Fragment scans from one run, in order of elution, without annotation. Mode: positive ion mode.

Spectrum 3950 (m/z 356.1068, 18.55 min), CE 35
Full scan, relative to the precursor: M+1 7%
-----
145.129:4.5
163.084:79.3
164.135:100.0
179.154:5.1
180.092:6.0
193.003:8.5
194.046:3.1
222.220:6.7
266.161:10.3
267.118:3.4
274.764:7.1
281.291:6.9
320.123:3.3
338.296:14.6
339.116:4.2
-----

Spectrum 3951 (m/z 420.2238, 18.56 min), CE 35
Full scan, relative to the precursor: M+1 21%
-----
201.121:4.7
229.011:15.4
248.237:18.2
258.216:62.6
277.109:13.1
300.258:17.9
315.325:4.3
316.380:12.6
328.907:5.3
337.319:23.6
338.898:13.7
340.002:18.0
351.901:13.5
355.277:29.2
363.342:100.0
365.239:32.4
373.666:8.8
374.974:3.7
379.113:15.3
384.235:27.6
385.408:23.4
392.275:5.8
394.753:21.4
401.824:19.3
-----

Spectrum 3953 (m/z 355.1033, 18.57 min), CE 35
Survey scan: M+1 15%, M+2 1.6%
-----
163.084:100.0
193.046:9.2
-----

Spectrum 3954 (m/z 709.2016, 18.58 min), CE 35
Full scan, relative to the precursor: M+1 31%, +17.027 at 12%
-----
222.051:20.5
233.131:3.6
283.160:10.6
293.166:24.0
307.259:13.9
309.178:7.0
325.099:7.8
355.203:7.1
407.031:3.1
471.280:4.7
474.958:6.4
488.362:5.3
499.165:4.5
516.435:6.3
517.088:48.8
527.474:6.7
529.197:18.1
531.361:22.4
545.331:12.3
547.417:14.5
691.131:100.0
692.379:7.3
-----

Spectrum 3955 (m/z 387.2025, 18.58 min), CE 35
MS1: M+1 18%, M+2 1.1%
-----
207.202:28.0
225.077:51.0
333.172:10.6
351.111:56.4
369.128:100.0
-----

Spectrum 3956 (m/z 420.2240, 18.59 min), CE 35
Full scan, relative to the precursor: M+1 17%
-----
159.109:14.1
178.867:9.6
223.158:4.1
240.220:33.5
258.243:26.4
276.282:10.9
293.752:6.4
295.039:13.8
306.962:8.6
321.143:4.2
338.701:7.3
341.965:23.5
343.039:3.5
351.077:15.1
363.265:38.9
366.171:10.0
373.752:4.2
375.374:4.5
379.080:11.8
384.353:8.9
385.001:7.8
392.475:7.4
402.014:100.0
403.039:35.7
-----

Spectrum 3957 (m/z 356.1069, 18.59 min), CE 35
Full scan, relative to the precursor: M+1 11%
-----
123.091:9.3
124.040:4.6
163.086:79.4
164.021:100.0
180.208:4.9
184.199:6.1
192.946:5.5
264.069:3.1
281.268:6.6
338.194:17.4
339.121:4.7
-----

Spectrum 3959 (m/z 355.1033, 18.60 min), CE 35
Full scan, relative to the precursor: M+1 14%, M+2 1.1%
-----
163.070:100.0
193.087:10.0
-----

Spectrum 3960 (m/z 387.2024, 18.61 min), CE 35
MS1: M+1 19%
-----
123.156:7.0
189.163:3.2
207.228:45.8
225.085:51.5
267.124:3.6
333.241:12.0
351.111:52.2
369.072:100.0
-----

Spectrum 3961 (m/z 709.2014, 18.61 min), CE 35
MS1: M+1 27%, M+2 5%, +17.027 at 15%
-----
222.118:14.8
236.251:3.7
283.049:10.2
291.015:4.6
293.329:36.2
307.341:10.9
309.335:5.7
325.210:10.9
355.016:3.8
471.177:6.0
474.546:7.2
475.187:6.4
487.045:3.1
488.336:9.4
499.281:3.5
517.026:34.6
529.333:12.0
531.340:58.9
545.369:12.4
547.405:13.6
628.304:4.2
653.389:4.4
681.299:4.6
689.187:3.2
690.511:13.9
691.307:100.0
692.411:17.7
696.448:4.0
-----

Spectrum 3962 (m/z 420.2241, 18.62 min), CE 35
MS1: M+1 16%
-----
128.127:23.8
178.149:24.0
186.932:42.1
240.212:45.3
258.058:24.0
282.230:13.9
285.060:9.9
299.113:9.1
324.132:15.5
330.408:8.3
332.362:7.7
338.688:10.4
346.078:12.2
346.804:28.4
360.336:17.2
363.341:19.1
366.163:8.3
374.172:32.9
376.104:7.2
379.048:12.2
393.112:12.3
399.835:56.1
402.098:100.0
403.133:47.2
412.237:17.3
-----

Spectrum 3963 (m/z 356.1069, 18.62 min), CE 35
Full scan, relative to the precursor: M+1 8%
-----
105.124:11.0
106.125:21.3
122.940:57.5
145.963:10.1
163.012:95.7
164.087:62.5
179.201:80.0
181.229:11.4
187.102:26.9
191.000:15.1
197.013:11.6
222.057:56.3
246.226:9.5
254.177:14.2
266.137:85.8
267.034:9.1
274.067:100.0
280.089:10.2
281.281:22.7
293.158:11.6
299.850:13.8
311.228:10.8
312.115:9.1
315.100:10.2
320.058:39.3
338.157:36.8
339.222:17.2
347.234:19.0
-----

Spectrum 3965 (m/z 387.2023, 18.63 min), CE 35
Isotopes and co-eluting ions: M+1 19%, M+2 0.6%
-----
123.156:3.4
161.079:7.6
189.136:8.6
207.165:100.0
225.133:57.1
333.146:5.8
351.139:42.6
369.026:86.0
-----

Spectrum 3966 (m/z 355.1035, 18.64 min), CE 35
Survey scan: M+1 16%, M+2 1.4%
-----
163.069:100.0
179.147:5.2
193.070:8.9
-----

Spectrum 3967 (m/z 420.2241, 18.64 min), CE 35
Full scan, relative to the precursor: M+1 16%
-----
129.977:14.1
162.965:18.8
180.164:31.8
240.079:99.5
257.934:82.6
269.293:21.0
274.199:29.9
291.985:8.1
306.328:14.6
327.174:31.9
343.124:22.6
344.905:24.0
351.997:8.9
355.236:23.4
363.237:100.0
376.078:10.9
378.101:21.1
384.063:28.8
384.886:8.5
389.263:8.5
391.360:94.0
392.470:30.6
393.232:37.4
402.150:71.3
402.963:7.2
411.237:20.4
-----

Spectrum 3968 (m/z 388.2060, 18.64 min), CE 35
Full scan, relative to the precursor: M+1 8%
-----
123.066:8.5
149.167:7.8
161.982:8.2
194.093:15.5
195.074:3.3
207.080:64.1
208.156:77.9
225.045:55.2
226.114:71.6
267.226:4.3
273.305:3.3
299.098:5.9
308.210:3.4
334.138:12.8
338.669:5.4
352.062:53.2
369.449:49.6
370.173:100.0
371.143:19.3
-----

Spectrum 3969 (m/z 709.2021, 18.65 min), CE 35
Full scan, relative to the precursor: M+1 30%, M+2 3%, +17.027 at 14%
-----
236.295:9.4
291.189:6.3
293.258:49.7
307.236:12.8
309.260:6.0
325.024:6.6
354.981:9.7
367.186:6.6
455.415:3.3
457.153:9.4
471.280:5.0
474.144:6.7
488.230:22.0
517.152:23.6
529.214:17.4
531.335:75.3
538.286:4.6
545.357:13.7
546.882:13.1
547.613:8.5
634.091:6.2
639.801:4.4
661.427:3.9
673.443:5.2
681.552:5.5
690.409:16.5
691.344:100.0
692.348:22.3
-----

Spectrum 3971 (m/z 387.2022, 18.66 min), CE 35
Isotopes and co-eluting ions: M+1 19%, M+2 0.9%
-----
149.184:9.2
161.140:6.8
165.214:3.3
189.178:14.9
207.142:100.0
225.067:33.5
333.161:3.3
351.247:15.5
368.024:7.7
369.122:43.2
-----

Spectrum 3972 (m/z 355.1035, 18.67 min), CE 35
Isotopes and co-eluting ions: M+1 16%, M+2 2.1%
-----
145.119:3.7
163.071:100.0
169.085:3.7
179.192:26.8
193.110:5.0
215.150:4.0
221.123:13.9
263.104:3.3
280.277:3.8
310.046:3.5
319.209:10.8
337.227:9.7
-----

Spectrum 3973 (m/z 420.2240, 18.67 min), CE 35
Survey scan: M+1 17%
-----
224.830:7.6
240.039:41.4
250.054:18.1
258.022:44.8
259.164:11.2
268.930:28.7
274.338:8.0
290.160:17.9
297.360:6.5
309.268:13.1
314.905:16.3
342.310:8.1
348.299:34.2
355.183:18.6
360.251:5.6
365.451:46.8
366.243:14.3
373.268:6.1
374.070:14.9
377.446:39.1
383.472:33.1
384.299:44.0
393.341:12.3
399.867:5.2
402.322:100.0
403.188:15.7
405.319:12.2
411.295:21.3
-----

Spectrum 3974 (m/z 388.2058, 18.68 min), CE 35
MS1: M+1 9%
-----
147.914:3.2
149.188:7.9
162.161:6.2
163.200:3.1
165.162:4.4
189.037:4.3
190.224:11.7
194.172:21.4
203.210:6.6
207.265:57.5
208.183:100.0
212.064:11.4
215.274:4.1
225.246:19.9
226.196:30.5
231.072:3.9
265.022:3.4
292.120:3.0
299.293:4.7
313.205:6.2
351.701:9.5
352.337:14.6
369.355:15.2
369.991:96.3
371.175:29.9
372.177:4.5
379.043:7.2
-----

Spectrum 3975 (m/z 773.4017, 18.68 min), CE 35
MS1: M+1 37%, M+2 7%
-----
345.987:28.1
419.122:10.8
465.255:25.6
483.459:10.3
495.798:15.6
507.421:15.6
508.366:14.9
521.301:14.9
527.381:14.6
557.343:18.9
577.386:18.3
581.026:9.6
611.087:41.3
611.760:22.9
627.352:9.6
643.234:12.6
660.179:13.7
666.431:12.9
685.573:15.4
691.777:19.7
701.981:13.7
724.613:22.7
727.475:27.0
741.558:12.3
749.248:27.2
755.435:100.0
756.832:10.5
763.624:12.9
-----

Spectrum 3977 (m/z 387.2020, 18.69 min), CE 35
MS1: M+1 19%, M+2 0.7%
-----
163.130:5.2
165.052:4.5
189.208:8.0
203.100:4.8
207.160:100.0
224.912:47.0
351.183:7.9
369.266:32.1
-----

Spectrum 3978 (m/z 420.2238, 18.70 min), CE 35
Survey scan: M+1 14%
-----
127.971:7.7
162.933:12.4
172.107:6.4
211.214:6.6
226.271:6.5
232.244:4.1
256.281:14.9
258.074:15.1
274.204:61.5
296.173:9.5
346.851:17.7
348.115:6.1
351.156:13.7
354.437:5.2
373.839:3.9
378.776:4.4
383.359:23.9
384.422:66.9
396.208:6.8
401.426:100.0
411.309:5.7
-----

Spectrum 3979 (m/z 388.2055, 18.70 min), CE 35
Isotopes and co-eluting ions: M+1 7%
-----
120.097:6.3
162.871:3.7
190.241:6.4
194.191:31.2
207.176:21.2
208.161:29.3
212.007:22.1
225.887:20.5
270.306:10.1
283.238:5.0
296.117:5.4
297.261:5.0
300.982:6.2
305.857:5.7
307.141:5.6
330.330:8.0
334.321:10.2
344.025:5.6
345.398:4.7
352.238:33.2
360.362:3.7
361.184:4.0
366.150:10.6
370.113:100.0
371.171:25.2
373.709:8.8
378.391:10.3
379.288:12.5
-----

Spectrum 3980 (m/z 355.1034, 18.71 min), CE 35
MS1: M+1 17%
-----
112.102:17.5
117.151:18.8
141.084:10.6
144.994:14.1
163.186:82.0
179.144:100.0
197.115:12.2
203.225:21.8
207.136:36.1
208.175:36.8
209.087:46.2
221.166:34.7
241.805:42.8
258.113:57.0
258.766:72.5
266.988:77.6
269.155:17.2
279.328:36.8
281.260:18.8
293.105:13.6
309.843:23.7
311.279:13.4
313.171:10.8
319.130:30.0
324.291:15.4
331.672:14.4
337.179:97.8
346.184:34.5
-----

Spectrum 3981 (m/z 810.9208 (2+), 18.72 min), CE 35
-----
438.954:3.8
666.055:24.6
680.071:89.4
681.078:9.1
722.335:12.7
723.031:19.4
728.017:12.5
736.306:100.0
737.039:88.4
788.092:40.7
788.956:3.8
792.770:4.0
793.468:20.3
801.435:3.9
994.479:5.6
995.436:3.6
1065.430:11.7
1066.542:7.6
1164.468:27.2
1165.563:16.9
1166.500:3.6
1221.459:13.6
1222.500:7.7
-----

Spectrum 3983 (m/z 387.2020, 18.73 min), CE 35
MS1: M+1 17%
-----
149.165:10.2
163.028:3.0
189.138:14.2
199.219:11.7
203.111:4.4
207.094:100.0
225.024:37.5
333.270:4.2
341.261:4.0
343.139:12.7
351.040:10.4
368.351:16.8
369.178:63.7
370.390:3.0
378.319:9.3
-----

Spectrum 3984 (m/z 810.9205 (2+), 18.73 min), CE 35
-----
308.261:5.5
456.196:3.4
538.155:3.3
657.572:3.9
666.038:23.1
679.768:51.1
680.477:42.5
681.470:3.0
722.610:24.9
723.514:3.3
727.677:9.8
736.303:100.0
736.968:83.2
788.048:34.5
789.009:6.5
793.207:10.8
801.744:5.9
994.382:6.2
995.405:3.6
1065.373:10.4
1066.527:8.4
1164.477:28.7
1165.492:17.5
1166.612:4.0
1221.457:13.6
1222.608:5.8
-----

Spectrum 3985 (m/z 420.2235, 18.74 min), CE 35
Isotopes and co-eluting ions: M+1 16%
-----
238.124:8.1
256.210:42.6
258.279:13.7
266.321:6.3
268.061:5.2
274.210:32.4
278.347:4.6
324.278:8.9
329.266:7.3
344.077:5.2
346.739:4.6
348.069:18.2
350.218:5.8
352.043:11.9
352.711:8.8
363.856:8.7
365.154:14.5
366.266:38.5
375.775:8.6
378.341:5.3
380.250:5.6
383.423:33.7
388.228:5.1
396.210:16.0
401.231:100.0
402.287:82.6
403.707:11.0
408.857:6.3
-----

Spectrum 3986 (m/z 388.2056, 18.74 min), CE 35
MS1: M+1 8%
-----
120.100:10.7
172.120:5.5
190.184:8.0
194.061:45.6
195.068:4.1
199.032:4.3
203.202:5.0
207.111:10.4
208.129:18.9
212.089:29.2
224.774:3.9
226.064:17.9
254.042:4.5
256.215:7.6
297.702:5.5
320.971:7.2
322.148:5.9
334.200:6.9
342.379:4.8
344.190:14.9
352.044:7.2
352.829:4.5
365.267:7.9
370.104:100.0
371.148:51.0
372.702:15.8
378.856:6.1
379.750:6.4
-----

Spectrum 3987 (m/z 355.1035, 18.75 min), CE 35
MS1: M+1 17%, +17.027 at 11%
-----
163.186:100.0
179.224:10.9
201.254:8.9
207.244:11.7
209.147:3.8
221.063:18.1
222.275:14.2
225.253:4.5
239.237:4.5
255.084:10.4
267.112:28.7
280.292:58.6
281.108:6.2
281.969:15.6
287.295:7.9
291.771:3.8
299.230:4.0
310.149:28.4
311.089:16.4
313.144:11.8
319.127:8.5
323.246:11.1
326.158:5.6
328.325:5.4
331.692:4.9
336.678:68.6
338.299:25.1
346.031:75.2
-----

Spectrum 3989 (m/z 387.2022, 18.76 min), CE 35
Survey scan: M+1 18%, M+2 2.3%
-----
127.165:4.4
147.033:3.7
185.114:7.7
188.203:20.5
199.209:23.7
207.201:70.5
211.201:3.4
225.114:40.0
233.174:3.3
243.062:3.1
255.030:5.7
256.289:8.4
291.335:5.5
296.968:9.3
300.221:3.4
301.139:12.0
306.948:3.3
316.242:4.3
317.062:5.4
325.880:3.3
341.173:4.5
343.173:49.2
351.229:15.5
369.175:100.0
370.247:14.0
378.178:9.8
-----

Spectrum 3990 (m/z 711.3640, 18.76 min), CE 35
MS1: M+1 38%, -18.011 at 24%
-----
222.162:28.9
293.217:100.0
310.237:4.0
490.327:3.7
513.409:7.2
531.284:83.4
547.400:3.4
693.311:10.2
694.312:5.7
-----

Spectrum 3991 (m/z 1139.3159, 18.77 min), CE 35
-----
458.348:3.2
1010.470:5.8
1081.013:13.9
1081.644:100.0
1086.452:4.3
1119.074:9.2
1120.034:7.2
1121.571:50.9
-----

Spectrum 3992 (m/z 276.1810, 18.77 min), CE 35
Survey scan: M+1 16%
-----
134.080:70.1
212.158:50.1
230.181:10.3
258.208:100.0
-----

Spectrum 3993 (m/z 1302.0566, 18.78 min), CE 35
-----
431.971:7.9
446.405:24.3
545.627:12.4
554.345:14.5
839.274:17.0
840.559:13.6
886.569:9.4
964.521:8.9
1169.332:50.8
1190.021:12.4
1244.230:63.5
1254.607:39.8
1257.575:12.5
1258.316:23.6
1261.942:64.6
1264.364:12.9
1267.216:66.2
1268.671:42.1
1271.423:13.7
1272.130:42.1
1275.219:14.8
1276.323:33.9
1277.583:87.0
1278.455:100.0
1280.863:44.3
1281.701:11.3
1283.411:50.1
1285.851:8.4
-----

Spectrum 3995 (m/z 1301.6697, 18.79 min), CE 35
-----
571.403:8.2
595.519:7.7
641.298:10.3
657.451:13.2
833.630:20.3
1035.361:11.5
1078.673:35.1
1133.523:23.1
1171.116:11.7
1232.712:33.6
1236.746:19.3
1237.505:20.3
1241.015:15.7
1259.737:15.1
1263.192:61.3
1265.067:32.3
1265.676:39.9
1267.754:30.2
1269.933:100.0
1271.517:31.5
1272.178:20.0
1276.359:72.0
1279.017:15.0
1280.444:19.2
1281.661:15.9
1282.594:16.7
1284.197:30.5
1285.381:46.2
-----

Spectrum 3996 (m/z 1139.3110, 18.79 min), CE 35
-----
922.224:4.0
1010.575:4.6
1081.039:7.6
1081.658:100.0
1084.328:4.6
1106.847:3.2
1111.007:3.9
1112.941:24.0
1115.226:5.8
1121.052:4.8
1121.717:59.5
1122.957:6.4
-----

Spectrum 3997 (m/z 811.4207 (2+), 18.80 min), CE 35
-----
666.512:8.5
680.258:44.8
680.969:12.9
723.034:14.6
727.961:4.3
736.458:19.1
737.075:100.0
788.301:14.7
789.077:6.7
793.776:8.9
802.112:7.0
995.490:3.6
1065.391:3.7
1066.397:8.4
1164.471:8.4
1165.478:16.5
1166.430:6.0
1222.532:8.1
-----

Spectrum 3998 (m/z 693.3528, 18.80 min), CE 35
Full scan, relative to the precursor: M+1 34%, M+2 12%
-----
221.170:4.8
222.232:37.2
293.199:100.0
310.200:3.9
455.216:22.8
472.267:23.5
473.343:5.5
513.375:14.0
529.275:3.4
531.322:86.0
622.292:9.1
675.343:9.8
676.305:18.0
-----

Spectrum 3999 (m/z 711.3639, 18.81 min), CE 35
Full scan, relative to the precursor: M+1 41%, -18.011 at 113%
-----
222.074:25.7
293.180:100.0
513.311:9.1
531.262:89.9
693.287:12.6
694.298:6.3
-----

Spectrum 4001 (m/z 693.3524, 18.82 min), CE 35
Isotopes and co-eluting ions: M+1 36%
-----
221.218:4.0
222.155:36.4
293.240:100.0
455.321:21.8
472.280:22.7
473.408:4.5
513.395:16.5
531.324:91.5
622.299:7.0
675.366:9.7
676.321:14.8
-----

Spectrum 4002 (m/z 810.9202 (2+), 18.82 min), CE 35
-----
666.029:12.7
679.830:27.9
680.458:27.1
722.744:14.8
727.657:5.0
736.529:100.0
737.438:12.1
787.765:10.7
788.589:9.7
793.226:5.4
793.977:3.5
994.457:6.0
1065.466:6.7
1066.388:4.5
1164.480:18.5
1165.456:9.5
1221.508:5.0
1222.514:5.5
-----

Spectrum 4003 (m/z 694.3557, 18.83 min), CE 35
-----
221.194:6.1
222.113:45.2
223.188:14.7
293.215:96.9
294.253:74.4
455.249:12.8
456.252:24.9
472.297:12.1
473.287:22.3
474.343:3.9
513.400:7.5
514.328:18.2
530.399:4.4
531.449:43.2
532.381:100.0
623.367:8.9
676.337:13.9
677.301:30.7
-----

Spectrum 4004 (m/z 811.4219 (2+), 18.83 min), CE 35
-----
666.210:11.6
666.943:4.4
680.353:55.4
681.328:4.7
722.951:22.3
727.882:3.1
728.735:4.2
736.801:100.0
737.484:32.7
788.510:25.7
793.577:6.3
794.407:3.3
802.056:5.0
994.371:3.4
995.415:3.1
1065.485:4.8
1066.445:7.1
1164.501:6.6
1165.527:20.6
1166.568:6.4
1221.462:3.0
1222.555:10.3
1223.662:4.1
-----

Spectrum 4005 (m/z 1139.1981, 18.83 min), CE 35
-----
1010.475:5.3
1081.556:100.0
1108.551:6.3
1109.379:9.8
1112.076:7.0
1113.044:5.2
1119.151:11.0
1120.151:4.8
1121.472:49.0
1124.475:7.0
-----

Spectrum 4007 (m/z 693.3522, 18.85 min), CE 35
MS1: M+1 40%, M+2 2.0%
-----
221.277:6.0
222.226:32.9
293.186:100.0
310.169:3.1
455.253:19.9
472.294:17.5
513.335:15.6
529.430:3.1
531.301:88.9
622.204:7.0
675.468:6.7
676.455:14.0
-----

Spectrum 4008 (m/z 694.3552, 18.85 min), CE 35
-----
221.264:3.1
222.177:40.9
223.243:17.0
293.206:93.3
294.296:60.1
310.304:4.4
455.241:12.9
456.307:18.6
472.263:11.6
473.274:16.0
513.333:7.7
514.406:16.9
530.620:4.3
531.322:40.3
532.341:100.0
623.448:7.2
676.332:10.2
677.328:21.5
678.481:3.1
-----

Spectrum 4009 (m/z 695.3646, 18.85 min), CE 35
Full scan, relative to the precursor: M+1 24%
-----
222.113:60.9
223.150:7.4
236.067:3.7
293.197:100.0
294.208:27.0
295.349:12.3
456.353:8.3
457.304:22.9
473.512:6.6
474.294:38.0
513.261:16.9
514.363:5.3
515.374:4.5
531.340:44.9
532.336:21.0
533.399:36.1
677.488:13.5
678.389:32.0
-----

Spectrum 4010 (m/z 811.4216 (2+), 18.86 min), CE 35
-----
666.157:12.1
666.914:5.2
679.833:8.7
680.498:46.2
722.786:11.0
723.583:3.2
728.244:3.8
736.911:100.0
737.980:4.8
788.496:16.8
793.629:7.2
802.151:3.5
1065.495:3.1
1066.507:5.9
1164.443:6.3
1165.536:15.1
1166.518:4.2
1222.519:6.0
1223.519:3.2
-----

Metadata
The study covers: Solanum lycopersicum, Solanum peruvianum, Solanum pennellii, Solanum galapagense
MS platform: LTQ-FT (Thermo Fisher Scientific)
Run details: cultivar: LA0716; organism: Solanum pennellii; tissue: fruit
Dataset: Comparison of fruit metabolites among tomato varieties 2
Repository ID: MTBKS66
